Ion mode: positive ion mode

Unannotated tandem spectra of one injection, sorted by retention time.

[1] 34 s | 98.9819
peak_mz: 80.972,82.994,97.070,98.983
height: 13,4,4,100

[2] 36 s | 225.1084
peak_mz: 81.066,93.068,100.943,103.036,111.970,118.922,121.088,122.023,124.010,131.034,136.106,136.905,136.928,138.962,141.024,141.973,149.000,149.095,153.057,153.949,163.099,173.062,180.107,181.050,192.053,209.047,209.080,225.108
height: 7,6,6,11,8,5,6,9,10,8,6,6,9,8,11,8,6,6,6,7,5,6,6,20,8,9,7,100

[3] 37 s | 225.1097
peak_mz: 80.050,98.060,102.054,121.088,127.026,130.957,136.929,142.960,143.955,144.926,154.939,162.050,164.984,165.053,172.038,172.953,172.999,173.047,177.020,180.096,187.087,200.946,201.035,204.967,206.061,206.145,210.112,225.110
height: 10,6,9,10,8,9,10,12,9,11,9,8,9,7,9,6,6,14,10,8,9,8,8,7,11,10,12,100

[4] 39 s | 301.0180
peak_mz: 83.060,113.060,116.071,135.047,151.039,152.043,157.083,159.081,167.035,168.047,175.053,180.920,184.071,185.082,186.090,186.132,189.010,204.031,220.049,221.009,221.057,222.058,223.061,273.028,278.050,283.160,299.142,301.014
height: 4,3,5,4,3,3,3,3,3,3,4,5,7,15,30,5,3,9,4,5,100,23,17,4,3,6,6,10

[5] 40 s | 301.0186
peak_mz: 95.094,108.068,131.062,137.068,154.936,157.097,165.084,180.028,183.040,184.779,185.083,186.090,200.917,204.032,207.137,209.093,209.128,210.006,215.992,219.047,221.060,221.098,222.059,223.053,236.983,237.041,257.088,301.017
height: 4,4,5,6,5,6,5,5,4,5,22,34,3,13,4,4,5,4,4,5,100,5,15,23,5,4,5,19

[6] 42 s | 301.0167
peak_mz: 108.067,111.044,137.073,138.031,141.056,157.087,158.091,164.986,170.060,184.990,185.080,186.088,187.097,194.041,204.033,206.045,215.049,219.040,221.060,222.064,223.060,231.031,234.037,251.103,252.010,260.820,281.070,301.014
height: 6,3,4,4,5,9,4,4,4,3,32,29,3,4,12,4,3,6,100,8,21,3,4,4,4,4,7,14

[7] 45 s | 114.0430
peak_mz: 85.063,86.059,90.947,91.943,95.010,95.046,97.066,100.948
height: 22,24,100,19,18,24,17,22

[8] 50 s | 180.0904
peak_mz: 107.094,114.015,118.045,125.098,129.022,137.047,141.957,143.105,144.062,144.111,151.066,157.082,157.978,158.897,159.083,160.995,162.082,168.038,171.086,177.181,180.091
height: 13,9,9,6,6,8,5,8,16,12,5,18,5,5,9,6,33,8,50,10,100

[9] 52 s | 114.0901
peak_mz: 90.945,100.941,108.956,114.089
height: 27,11,11,100

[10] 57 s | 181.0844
peak_mz: 83.048,89.940,95.043,95.968,97.967,100.942,102.956,110.099,111.967,121.080,123.040,135.084,137.046,139.962,141.958,150.949,153.957,155.066,157.969,159.026,159.970,162.080,165.085,168.034,169.042,169.095,171.086,181.085
height: 3,2,4,4,7,3,4,4,2,4,3,4,4,6,40,3,4,4,3,4,32,3,10,5,4,3,12,100

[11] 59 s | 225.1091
peak_mz: 96.052,108.060,111.079,111.985,118.919,141.956,142.984,146.060,146.975,149.069,163.072,168.972,172.949,201.011,207.065,207.096,209.128,225.107
height: 9,12,5,7,6,12,9,8,10,9,5,7,6,7,6,12,5,100

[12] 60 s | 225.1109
peak_mz: 121.062,139.036,143.965,148.978,150.997,160.970,164.053,165.049,176.048,178.995,181.010,185.925,186.091,186.981,189.046,195.965,198.081,206.071,207.104,207.138,208.098,208.904,225.108
height: 5,6,5,4,5,5,4,4,6,4,4,6,8,6,4,5,6,6,12,4,4,4,100
